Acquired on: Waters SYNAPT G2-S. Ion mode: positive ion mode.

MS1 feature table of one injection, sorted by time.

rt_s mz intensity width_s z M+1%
1143 326.377 4.3e2 23 - -
1144 420.967 7.1e2 38 - -
1144 285.041 6.8e2 30 - -
1150 260.957 4.8e2 6 - -
1153 102.968 5.1e2 43 - -
1153 833.235 4.1e2 12 - -
1156 338.966 1.7e3 95 - -
1156 242.984 1.3e3 85 - -
1157 685.197 6.5e2 13 - -
1160 257.966 6.5e2 34 - -
1164 414.953 8.3e2 39 - -
1166 180.978 5.5e2 14 - -
1166 198.976 4.3e2 24 - -
1167 362.368 6.9e2 78 - -
1169 158.012 7.1e2 45 - -
1169 710.203 6.2e2 28 - -
1170 685.195 5.4e2 16 - -
1173 140.002 2.0e3 227 - -
1175 496.954 4.6e2 46 - -
1176 102.968 6.9e2 11 - -
1181 227.009 4.2e2 5 - -
1186 751.229 4.7e2 33 1 36
1195 159.008 1.3e3 183 - -
1199 102.968 3.9e2 20 - -
1201 487.504 4.6e2 14 - -
1204 550.629 4.1e2 16 - -
1208 459.478 4.6e2 17 - -
1209 116.986 4.0e2 10 - -
1211 833.245 3.8e2 10 - -
1213 685.200 7.1e2 36 - -
1214 102.969 5.1e2 8 - -
1220 685.208 4.7e2 9 - -
1221 171.150 6.8e2 7 - -
1223 833.238 6.1e2 9 - -
1227 832.228 4.5e2 8 - -
1229 225.010 6.6e2 18 - -
1230 759.221 8.2e2 26 - -
1230 414.952 7.7e2 76 - -
1230 362.370 4.8e2 8 - -
1231 832.237 7.0e2 35 - -
1232 171.149 8.6e2 39 - -
1233 758.218 9.4e2 19 - -
1234 710.204 6.6e2 25 - -
1236 125.026 7.4e2 17 - -
1236 759.209 4.9e2 5 - -
1236 799.243 4.8e2 6 1 50
1239 760.211 4.4e2 7 - -
1241 420.969 6.5e2 9 - -
1243 833.242 4.5e2 10 - -
1244 285.335 7.0e2 14 - -
1244 214.955 4.4e2 12 - -
1244 144.032 4.1e2 16 - -
1245 610.181 6.0e2 14 - -
1246 262.981 4.7e2 35 - -
1246 496.957 4.0e2 18 - -
1248 436.942 3.9e2 32 - -
1251 760.218 6.6e2 8 - -
1252 124.087 6.2e2 42 - -
1257 751.230 6.1e2 13 - -
1257 257.967 4.9e2 36 - -
1258 268.299 5.0e2 17 - -
1260 214.954 6.6e2 140 - -
1260 459.474 5.2e2 49 - -
1260 398.977 4.9e2 8 - -
1262 171.150 7.1e2 22 - -
1262 260.957 4.2e2 14 - -
1263 375.213 4.5e2 7 - -
1264 751.235 4.1e2 5 - -
1266 759.221 7.3e2 19 - -
1266 212.237 4.2e2 14 - -
1266 833.237 4.1e2 23 - -
1270 550.627 4.6e2 109 - -
1270 257.965 3.9e2 15 - -
1273 262.981 4.5e2 37 - -
1282 758.227 6.2e2 14 - -
1285 124.087 6.6e2 62 - -
1287 833.245 4.0e2 5 - -
1292 710.202 6.0e2 63 - -
1293 799.241 4.2e2 6 - -
1294 834.234 4.7e2 37 - -
1294 100.076 4.1e2 18 - -
1295 833.237 4.7e2 22 1 83
1296 398.975 4.7e2 6 - -
1296 487.505 4.4e2 57 - -
1297 610.183 5.2e2 48 - -
1300 459.475 5.1e2 37 - -
1303 326.377 4.3e2 16 - -
1308 362.369 7.2e2 36 - -
1308 686.204 4.6e2 11 - -
1321 710.205 5.8e2 43 - -
1324 125.027 4.2e2 12 - -
1330 459.477 4.3e2 18 - -
1333 685.194 4.1e2 16 - -
1340 610.186 4.7e2 7 - -
1340 833.244 4.0e2 10 1 41
1340 126.022 3.8e2 6 - -
1342 710.210 5.0e2 17 - -
1351 610.182 5.7e2 34 - -
1354 834.243 4.1e2 14 - -
1356 685.201 7.0e2 36 - -
